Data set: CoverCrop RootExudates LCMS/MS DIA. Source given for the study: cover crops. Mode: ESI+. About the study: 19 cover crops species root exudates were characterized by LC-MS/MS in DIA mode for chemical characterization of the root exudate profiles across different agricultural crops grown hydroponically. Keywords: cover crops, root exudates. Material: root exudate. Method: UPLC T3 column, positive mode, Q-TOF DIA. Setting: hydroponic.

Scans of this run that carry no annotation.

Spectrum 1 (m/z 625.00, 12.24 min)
TOP (over 50%) at m/z 201.0469; 518.3421; 518.8438; 529.4073; 540.3542.
HIGH (15 to 50%) at m/z 100.0757; 124.0871; 242.2490; 279.0937; 443.3350; 457.3517; 496.3288; 496.8310; 519.3474; 540.8564; 562.3707; 583.3906.
MID (4 to 15%) at m/z 98.9620; 133.0876; 301.0749; 399.3082; 487.3225; 487.3640; 522.6002; 530.4135; 541.3578; 573.4320; 583.8953.

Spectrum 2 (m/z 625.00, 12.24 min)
TOP (over 50%) at m/z 201.0467; 279.0941; 496.3293; 518.3422; 518.8430; 529.4079; 540.3543.
HIGH (15 to 50%) at m/z 100.0762; 124.0876; 207.0332; 443.3346; 457.3516; 469.0823; 496.8308; 519.3474; 530.4122; 540.8562; 573.4351; 583.3912.
MID (4 to 15%) at m/z 133.0862; 242.2497; 301.0763; 399.3091; 413.3257; 487.3234; 487.3614; 522.5989; 541.3587.

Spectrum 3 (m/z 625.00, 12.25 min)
TOP (over 50%) at m/z 201.0476; 279.0944; 496.3304; 518.3422; 518.8445; 529.4091.
HIGH (15 to 50%) at m/z 100.0761; 124.0880; 133.0873; 207.0328; 301.0758; 341.0202; 399.3079; 413.3242; 443.3337; 457.3523; 469.0822; 474.3190; 487.3250; 487.3646; 496.8316; 519.3468; 530.4133; 540.3570; 540.8574; 573.4341; 583.3923.
MID (4 to 15%) at m/z 522.5984.

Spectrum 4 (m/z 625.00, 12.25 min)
TOP (over 50%) at m/z 201.0467; 279.0938; 496.3293; 496.8318; 518.3422; 529.4086.
HIGH (15 to 50%) at m/z 98.9620; 100.0758; 124.0867; 133.0861; 207.0321; 341.0183; 399.3084; 413.3226; 443.3363; 457.3501; 469.0813; 474.3177; 474.8176; 487.3610; 497.3295; 518.8438; 519.3445; 530.4128; 531.3889; 540.3552; 573.4346; 583.3900.

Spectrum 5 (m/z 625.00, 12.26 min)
TOP (over 50%) at m/z 201.0471; 279.0941; 469.0824; 496.3302; 518.3430; 529.4080.
HIGH (15 to 50%) at m/z 98.9621; 100.0759; 124.0869; 133.0871; 207.0327; 223.0648; 341.0183; 399.3094; 443.3351; 457.3518; 470.0816; 474.3170; 474.8197; 487.3241; 487.3613; 496.8314; 497.3350; 518.8436; 530.4128; 573.4344; 582.3822; 583.3944.

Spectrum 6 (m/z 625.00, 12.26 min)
TOP (over 50%) at m/z 100.0761; 201.0469; 279.0933; 469.0807; 474.3162; 496.3286; 529.4082.
HIGH (15 to 50%) at m/z 98.9611; 124.0878; 133.0855; 207.0329; 223.0639; 280.0988; 301.0753; 341.0182; 399.3079; 413.3222; 443.3350; 457.3503; 470.0839; 474.8171; 487.3643; 496.8306; 518.3425; 530.4111; 531.3932; 557.3649; 573.4326.

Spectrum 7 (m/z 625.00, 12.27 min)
TOP (over 50%) at m/z 100.0757; 201.0470; 279.0940; 474.3173; 496.3289; 529.4065.
HIGH (15 to 50%) at m/z 124.0870; 133.0861; 207.0326; 280.0977; 301.0756; 341.0184; 399.3091; 413.3236; 443.3356; 452.3032; 457.3517; 469.0809; 474.8190; 485.3832; 487.3228; 487.3624; 496.8321; 501.3794; 518.3422; 530.4121; 573.4352; 583.3892.

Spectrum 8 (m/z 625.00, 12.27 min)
TOP (over 50%) at m/z 100.0759; 201.0469; 279.0939; 474.3172; 529.4084.
HIGH (15 to 50%) at m/z 98.9616; 124.0875; 133.0853; 207.0334; 280.0984; 301.0754; 341.0193; 399.3071; 413.3238; 429.3198; 443.3341; 452.2996; 457.3508; 469.0815; 474.8192; 485.3819; 487.3646; 496.3298; 496.8309; 501.3772; 530.4141; 562.4067; 573.4351.

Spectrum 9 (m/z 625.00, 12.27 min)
TOP (over 50%) at m/z 100.0761; 201.0467; 279.0945; 474.3161; 529.4088.
HIGH (15 to 50%) at m/z 98.9622; 124.0875; 133.0870; 207.0329; 280.0964; 301.0749; 399.3073; 413.3248; 429.3192; 443.3372; 452.3031; 452.8042; 457.3504; 474.8178; 485.3806; 487.3260; 487.3615; 496.3316; 496.8318; 530.4124; 531.3907; 562.4085; 573.4381.

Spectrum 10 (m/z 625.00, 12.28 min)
TOP (over 50%) at m/z 100.0761; 201.0468; 279.0941; 529.4088.
HIGH (15 to 50%) at m/z 98.9626; 124.0879; 133.0868; 229.1414; 280.0978; 301.0766; 399.3073; 413.3229; 443.3357; 452.3032; 457.3504; 474.3151; 474.8181; 485.3812; 487.3235; 487.3616; 501.3759; 531.3874; 562.4093; 573.4339.
MID (4 to 15%) at m/z 429.3195; 452.8025; 496.3264; 530.4108.

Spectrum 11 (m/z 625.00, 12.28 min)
TOP (over 50%) at m/z 100.0764; 201.0473; 279.0949; 529.4084.
HIGH (15 to 50%) at m/z 98.9618; 124.0882; 133.0869; 229.1423; 251.1801; 280.0975; 301.0765; 399.3091; 413.3240; 429.3203; 443.3372; 452.3041; 452.8056; 457.3521; 474.3164; 474.8183; 485.3825; 487.3247; 487.3623; 501.3773; 530.4124; 531.3900; 562.4076.
MID (4 to 15%) at m/z 575.4160.

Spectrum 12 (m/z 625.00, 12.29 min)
TOP (over 50%) at m/z 100.0762; 201.0469; 279.0942; 529.4077.
HIGH (15 to 50%) at m/z 98.9621; 124.0867; 133.0864; 229.1429; 251.1799; 280.0989; 301.0760; 399.3092; 413.3238; 443.3355; 452.3034; 457.3504; 474.3167; 485.3809; 487.3221; 487.3581; 501.3771; 531.3901; 562.4075; 575.4156.
MID (4 to 15%) at m/z 429.3194; 473.3455; 530.4122; 573.4335.
